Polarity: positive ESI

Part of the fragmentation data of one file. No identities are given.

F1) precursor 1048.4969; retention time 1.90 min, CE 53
strong (>30%): 122.9246 206.8859 290.8473 458.7701 542.7313 544.7303
medium (5-30%): 124.9225 208.8841 251.0309 292.8456 374.8093 460.7682
weak (<5%): 334.9911 626.6885 628.6919 710.6517 712.6572 880.5726

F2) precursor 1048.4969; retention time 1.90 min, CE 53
strong (>30%): 122.9245 206.8858 290.8473 292.8456 458.7702 460.7683 542.7317 544.7298
medium (5-30%): 124.9225 208.8839 251.0310 374.8093 628.6908 710.6537
weak (<5%): 334.9920 376.8077 712.6483 964.5344

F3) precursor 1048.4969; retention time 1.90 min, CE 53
strong (>30%): 122.9245 206.8859 290.8472 292.8453 458.7700 542.7307 544.7304
medium (5-30%): 124.9225 208.8840 251.0306 374.8080 460.7677 626.6927 628.6910 796.6138
weak (<5%): 712.6492 880.5775 964.5422

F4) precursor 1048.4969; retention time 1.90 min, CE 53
strong (>30%): 122.9246 206.8860 290.8474 292.8457 458.7705 460.7687 542.7313 544.7297
medium (5-30%): 124.9226 208.8841 251.0309 374.8093 628.6926 796.6160
weak (<5%): 626.6927 710.6502 880.5757 964.5413

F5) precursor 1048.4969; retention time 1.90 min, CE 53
strong (>30%): 122.9245 206.8858 290.8472 292.8455 458.7701 460.7686 542.7307 544.7297
medium (5-30%): 124.9225 208.8840 251.0306 374.8083 628.6900 710.6582
weak (<5%): 334.9925 626.6932 712.6527 796.6198

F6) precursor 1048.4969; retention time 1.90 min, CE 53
strong (>30%): 122.9245 206.8859 290.8473 292.8454 458.7702 542.7312 544.7301
medium (5-30%): 124.9225 208.8840 251.0305 460.7688
weak (<5%): 374.8094 628.6942 710.6513 712.6537 794.6189 796.6083 880.5734

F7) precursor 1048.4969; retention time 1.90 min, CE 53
strong (>30%): 122.9245 206.8858 290.8472 292.8458 458.7702 460.7682 542.7313 544.7298
medium (5-30%): 124.9225 208.8839 251.0311 374.8092 626.6909 628.6901 796.6071
weak (<5%): 376.8091 712.6559 964.5389

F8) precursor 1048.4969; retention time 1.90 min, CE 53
strong (>30%): 122.9245 206.8860 208.8841 290.8474 292.8456 458.7698 460.7687 542.7311 544.7302
medium (5-30%): 124.9226 251.0310 374.8095 626.6890 628.6918
weak (<5%): 334.9931 710.6510 712.6510 796.6163

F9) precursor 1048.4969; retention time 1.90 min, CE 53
strong (>30%): 122.9245 206.8859 290.8473 458.7704 460.7682 542.7316 544.7297
medium (5-30%): 124.9226 208.8842 251.0310 292.8456 334.9935 374.8099 628.6929 796.6215
weak (<5%): 626.6912 712.6572 880.5729

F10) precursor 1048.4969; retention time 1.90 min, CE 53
strong (>30%): 122.9245 206.8859 290.8473 458.7696 460.7685 542.7311 544.7298
medium (5-30%): 124.9226 208.8840 251.0306 292.8453 334.9908 374.8078 628.6888 712.6534 796.6078
weak (<5%): 626.6921 964.5323

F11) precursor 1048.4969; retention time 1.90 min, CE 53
strong (>30%): 122.9245 206.8859 290.8472 292.8457 458.7701 542.7310 544.7300
medium (5-30%): 124.9225 208.8840 251.0307 374.8082 460.7682 626.6924 628.6920
weak (<5%): 712.6510 796.6110 880.5684 964.5367

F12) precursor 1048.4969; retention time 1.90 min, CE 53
strong (>30%): 122.9245 206.8859 290.8471 292.8454 458.7701 460.7679 542.7308 544.7300
medium (5-30%): 124.9223 208.8841 251.0307 374.8090 880.5729
weak (<5%): 376.8084 626.6942 628.6890 712.6509 796.6082

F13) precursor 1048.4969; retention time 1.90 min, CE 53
strong (>30%): 122.9246 206.8859 290.8473 292.8457 458.7703 542.7310 544.7298
medium (5-30%): 124.9226 208.8840 251.0308 374.8071 460.7682
weak (<5%): 334.9927 626.6954 628.6907 712.6542 796.6141 880.5795

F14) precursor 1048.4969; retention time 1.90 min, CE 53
strong (>30%): 122.9245 206.8859 290.8471 292.8453 458.7699 460.7680 542.7308 544.7292
medium (5-30%): 124.9225 208.8838 251.0310 374.8090 626.6936 628.6904 710.6552 796.6099 880.5721
weak (<5%): 712.6502

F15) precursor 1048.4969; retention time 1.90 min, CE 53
strong (>30%): 122.9245 206.8860 290.8474 292.8459 458.7701 460.7684 542.7313 544.7307
medium (5-30%): 124.9226 208.8841 251.0303 374.8077 628.6913
weak (<5%): 376.8086 626.6965 712.6465 796.6124 964.5287

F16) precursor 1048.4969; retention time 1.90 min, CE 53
strong (>30%): 122.9245 206.8859 290.8473 292.8456 458.7701 542.7314 544.7300
medium (5-30%): 124.9227 208.8840 374.8097 460.7681 628.6945
weak (<5%): 710.6546 712.6526 796.6100 880.5732

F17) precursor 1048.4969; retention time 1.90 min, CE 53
strong (>30%): 122.9245 206.8859 290.8474 292.8458 458.7701 542.7322 544.7304
medium (5-30%): 124.9225 208.8839 251.0317 374.8090 460.7683 628.6918
weak (<5%): 626.6963 712.6557 880.5756 964.5380

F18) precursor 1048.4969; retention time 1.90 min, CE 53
strong (>30%): 122.9245 206.8858 251.0305 290.8471 458.7703 542.7307 544.7292
medium (5-30%): 124.9225 208.8839 292.8458 334.9918 374.8088 418.9521 460.7686
weak (<5%): 455.9766 463.0984 628.6865 670.8369

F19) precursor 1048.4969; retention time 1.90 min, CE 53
strong (>30%): 122.9245 206.8858 290.8472 458.7699 460.7680 542.7313 544.7297
medium (5-30%): 124.9226 208.8840 251.0306 292.8454 374.8083 628.6902 880.5715
weak (<5%): 334.9929 626.6930 712.6489 964.5303

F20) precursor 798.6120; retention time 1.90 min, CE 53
strong (>30%): 206.8859 251.0307 290.8472 292.8457 463.0988
medium (5-30%): 208.8840 253.0285 294.8443 334.9925 418.9532 458.7701 460.7682 462.7666 542.7297 544.7296 546.7280 547.0599 631.0203

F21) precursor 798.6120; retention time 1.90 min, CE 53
strong (>30%): 122.9245 124.9225 206.8860 208.8841 251.0307 290.8474 292.8457 463.0988
medium (5-30%): 253.0284 294.8440 334.9920 376.8062 418.9540 458.7714 460.7687 462.7677 544.7308 547.0612

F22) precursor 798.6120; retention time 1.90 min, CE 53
strong (>30%): 122.9245 124.9225 206.8859 208.8841 251.0308 290.8473 292.8456 463.0986
medium (5-30%): 253.0288 294.8437 334.9921 376.8045 418.9533 458.7695 460.7689 462.7674 544.7300 547.0599

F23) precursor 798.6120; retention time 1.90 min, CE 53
strong (>30%): 122.9246 124.9226 206.8860 208.8841 251.0307 290.8473 292.8457 460.7686
medium (5-30%): 210.8831 294.8444 334.9910 376.8073 418.9530 458.7714 462.7665 463.0977 544.7310 546.7249

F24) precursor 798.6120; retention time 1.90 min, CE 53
strong (>30%): 122.9245 124.9225 206.8858 208.8841 251.0307 290.8472 292.8454 460.7685
medium (5-30%): 210.8821 294.8443 334.9919 376.8065 418.9549 458.7723 462.7667 463.0984 544.7295 547.0571

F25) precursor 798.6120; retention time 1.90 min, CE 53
strong (>30%): 122.9245 124.9225 206.8858 208.8840 251.0307 290.8472 292.8455 460.7685 463.0984
medium (5-30%): 253.0287 294.8439 334.9904 376.8064 418.9533 458.7696 462.7674 544.7301 547.0601

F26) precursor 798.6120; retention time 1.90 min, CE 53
strong (>30%): 122.9245 124.9224 206.8858 208.8840 251.0307 290.8474 292.8454 460.7685 463.0986
medium (5-30%): 294.8438 334.9924 376.8073 418.9524 458.7707 462.7679 544.7291 546.7291 547.0589

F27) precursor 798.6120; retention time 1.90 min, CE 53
strong (>30%): 122.9245 124.9225 206.8858 208.8840 251.0307 290.8471 292.8456 460.7679
medium (5-30%): 210.8817 294.8439 334.9907 376.8071 418.9533 458.7694 462.7670 463.0988 544.7316 546.7251

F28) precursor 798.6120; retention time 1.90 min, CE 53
strong (>30%): 122.9245 124.9226 206.8859 208.8839 251.0308 290.8472 292.8456 460.7685 463.0993
medium (5-30%): 253.0287 294.8434 334.9927 376.8068 418.9539 458.7690 462.7677 544.7311 547.0607

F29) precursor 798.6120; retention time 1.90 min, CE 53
strong (>30%): 122.9245 206.8859 208.8841 251.0307 290.8472 292.8454 463.0986
medium (5-30%): 124.9225 253.0289 294.8440 334.9920 376.8069 418.9528 458.7699 460.7688 462.7666 544.7302 547.0598

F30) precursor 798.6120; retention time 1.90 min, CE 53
strong (>30%): 122.9245 206.8859 208.8840 251.0308 290.8470 292.8455 463.0984
medium (5-30%): 124.9225 253.0292 294.8444 334.9923 376.8064 418.9535 458.7708 460.7681 462.7672 544.7346 547.0604

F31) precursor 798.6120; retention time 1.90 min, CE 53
strong (>30%): 122.9245 124.9225 206.8859 208.8840 251.0307 290.8472 292.8454 463.0980
medium (5-30%): 253.0285 294.8443 334.9921 376.8073 418.9532 458.7721 460.7684 462.7676 544.7255 547.0609

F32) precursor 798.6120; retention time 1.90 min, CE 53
strong (>30%): 122.9245 124.9225 206.8860 208.8842 251.0307 290.8474 292.8456 460.7686 463.0987
medium (5-30%): 253.0288 294.8436 334.9916 376.8064 418.9531 458.7695 462.7672 544.7303 547.0610

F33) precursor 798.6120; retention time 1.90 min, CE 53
strong (>30%): 122.9245 124.9225 206.8859 208.8841 208.9724 251.0307 290.8474 292.8457 463.0979
medium (5-30%): 210.9707 292.9328 294.8440 334.9925 376.8945 418.9537 460.7698 462.7681 547.0592

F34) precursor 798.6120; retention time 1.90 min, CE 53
strong (>30%): 122.9246 124.9225 206.8859 208.8841 251.0308 290.8472 292.8455 460.7682 463.0982
medium (5-30%): 253.0292 294.8441 334.9925 376.8071 418.9544 458.7707 462.7675 544.7308 547.0597

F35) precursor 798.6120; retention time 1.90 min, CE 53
strong (>30%): 122.9245 124.9225 206.8860 208.8841 290.8472 292.8458 460.7684
medium (5-30%): 210.8820 251.0305 294.8438 376.8060 378.8047 458.7694 462.7664 463.0987 544.7303 546.7323
weak (<5%): 374.8106

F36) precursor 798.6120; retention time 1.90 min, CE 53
strong (>30%): 122.9245 124.9225 206.8859 208.8842 251.0309 290.8475 292.8456 460.7684
medium (5-30%): 210.8820 294.8446 334.9920 376.8063 418.9527 458.7703 462.7664 463.0968 544.7306 547.0585

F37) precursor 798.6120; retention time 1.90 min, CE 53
strong (>30%): 122.9245 124.9226 206.8859 208.8840 251.0306 290.8472 292.8456 463.0980
medium (5-30%): 253.0296 294.8440 334.9914 376.8055 418.9524 458.7710 460.7684 462.7671 544.7302 547.0596

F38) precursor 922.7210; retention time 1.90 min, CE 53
strong (>30%): 251.0307 418.9532
medium (5-30%): 122.9245 206.8859 290.8474 334.9918 502.9152 586.8757
weak (<5%): 208.9725 292.8463 458.7700 542.7320

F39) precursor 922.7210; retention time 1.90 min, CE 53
strong (>30%): 122.9245 206.8859 251.0307 290.8473 418.9532
medium (5-30%): 124.9226 208.8843 208.9722 292.8456 334.9921 458.7700 460.7689 502.9135 542.7312 544.7297 586.8757

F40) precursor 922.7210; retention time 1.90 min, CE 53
strong (>30%): 122.9244 206.8857 251.0305 290.8471 418.9530
medium (5-30%): 124.9224 208.8839 292.8456 334.9918 458.7700 460.7679 502.9141 542.7302 544.7289 586.8757
weak (<5%): 712.6511

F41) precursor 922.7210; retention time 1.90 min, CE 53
strong (>30%): 251.0307 418.9534
medium (5-30%): 122.9245 206.8859 208.8843 290.8473 292.8456 334.9919 502.9145 542.7307 586.8760
weak (<5%): 458.7692

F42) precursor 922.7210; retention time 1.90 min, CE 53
strong (>30%): 122.9246 206.8859 251.0307 290.8474 418.9534
medium (5-30%): 124.9224 208.8840 292.8454 334.9917 458.7704 460.7670 502.9154 542.7316 544.7300 586.8771
weak (<5%): 670.8384 712.6523

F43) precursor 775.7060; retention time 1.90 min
strong (>30%): 122.9245 206.8858 213.0748 290.8471 458.7699 542.7311
medium (5-30%): 124.9226 208.8839 292.8451 334.9919 374.8084 418.9532 460.7679 544.7294 586.8759 626.6926 670.8373 710.6539

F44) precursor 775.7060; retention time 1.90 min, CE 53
strong (>30%): 206.8859 251.0307 290.8471
medium (5-30%): 208.8838 252.0330 253.0293 292.8462 334.9918 418.9528 420.9522 458.7706 460.7703 502.9150 542.7321 544.7288 586.8751 588.8765 670.8369

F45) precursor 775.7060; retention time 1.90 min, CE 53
strong (>30%): 206.8860 251.0308 290.8474
medium (5-30%): 208.8842 252.0332 253.0293 292.8463 334.9926 418.9533 420.9498 458.7701 460.7680 502.9173 542.7305 544.7292 586.8766 588.8735 670.8391

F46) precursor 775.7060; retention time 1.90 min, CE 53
strong (>30%): 206.8858 251.0307 290.8472
medium (5-30%): 208.8840 252.0340 253.0295 292.8454 334.9921 418.9529 420.9539 458.7704 460.7689 502.9157 542.7311 544.7316 586.8759 588.8742 670.8371

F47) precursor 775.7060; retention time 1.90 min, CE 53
strong (>30%): 206.8859 251.0306 290.8470
medium (5-30%): 208.8841 252.0327 253.0292 292.8460 334.9922 418.9530 420.9512 458.7694 460.7675 502.9145 542.7322 544.7275 586.8765 670.8364 672.8381

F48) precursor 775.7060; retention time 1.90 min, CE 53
strong (>30%): 206.8858 251.0306 290.8470
medium (5-30%): 208.8842 252.0332 253.0283 292.8456 334.9914 418.9536 458.7691 460.7664 502.9143 542.7313 544.7297 586.8760 588.8763 670.8313 672.8318

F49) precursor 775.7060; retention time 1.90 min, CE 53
strong (>30%): 206.8860 251.0308 290.8473
medium (5-30%): 208.8840 252.0329 253.0290 292.8463 334.9926 418.9531 458.7699 460.7691 502.9152 542.7313 544.7283 586.8757 588.8737 670.8389 672.8379

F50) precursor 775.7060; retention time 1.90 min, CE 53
strong (>30%): 206.8858 208.9727 251.0306 290.8469
medium (5-30%): 212.8434 252.0331 253.0287 292.8458 292.9339 334.9917 418.9546 420.9534 421.0379 458.7678 502.9142 542.7311 586.8731 670.8348

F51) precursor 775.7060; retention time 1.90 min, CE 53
strong (>30%): 206.8860 251.0307 290.8473
medium (5-30%): 208.8842 208.9722 252.0328 253.0289 292.8453 334.9916 418.9528 420.9535 458.7700 460.7704 502.9142 542.7316 544.7275 586.8773 670.8378

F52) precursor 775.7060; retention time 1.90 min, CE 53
strong (>30%): 206.8860 251.0309 290.8472
medium (5-30%): 208.8845 208.9728 252.0340 253.0288 292.8466 334.9918 418.9543 420.9533 458.7698 460.7694 502.9149 542.7305 544.7297 586.8757 670.8361

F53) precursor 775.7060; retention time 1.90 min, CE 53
strong (>30%): 206.8858 251.0308 290.8472
medium (5-30%): 208.8845 252.0333 253.0288 292.8456 334.9926 418.9532 420.9529 458.7707 460.7673 502.9140 542.7312 544.7298 586.8741 670.8380
weak (<5%): 588.8760

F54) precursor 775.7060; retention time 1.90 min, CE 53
strong (>30%): 206.8857 251.0306 290.8471
medium (5-30%): 208.8842 252.0331 253.0287 292.8456 334.9917 418.9531 420.9520 458.7704 460.7699 502.9155 542.7305 544.7294 586.8757 670.8373 672.8325

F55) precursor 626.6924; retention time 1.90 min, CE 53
strong (>30%): 122.9245 206.8859 290.8472
medium (5-30%): 374.8091 458.7694

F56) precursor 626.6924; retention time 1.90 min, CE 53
strong (>30%): 122.9245 206.8860 208.9727 290.8475
medium (5-30%): 251.0306 374.8087 455.9749 458.7704
weak (<5%): 378.9827 456.9773

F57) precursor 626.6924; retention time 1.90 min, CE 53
strong (>30%): 122.9245 206.8860 290.8474
medium (5-30%): 374.8095 458.7706
weak (<5%): 208.9730

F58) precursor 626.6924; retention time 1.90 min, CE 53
strong (>30%): 122.9245 206.8858 290.8472
medium (5-30%): 374.8084 458.7695

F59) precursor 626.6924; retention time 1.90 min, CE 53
strong (>30%): 122.9245 206.8859 290.8474
medium (5-30%): 374.8094 458.7672

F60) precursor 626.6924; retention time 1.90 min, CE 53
strong (>30%): 122.9245 206.8859 290.8473
medium (5-30%): 374.8087 458.7703
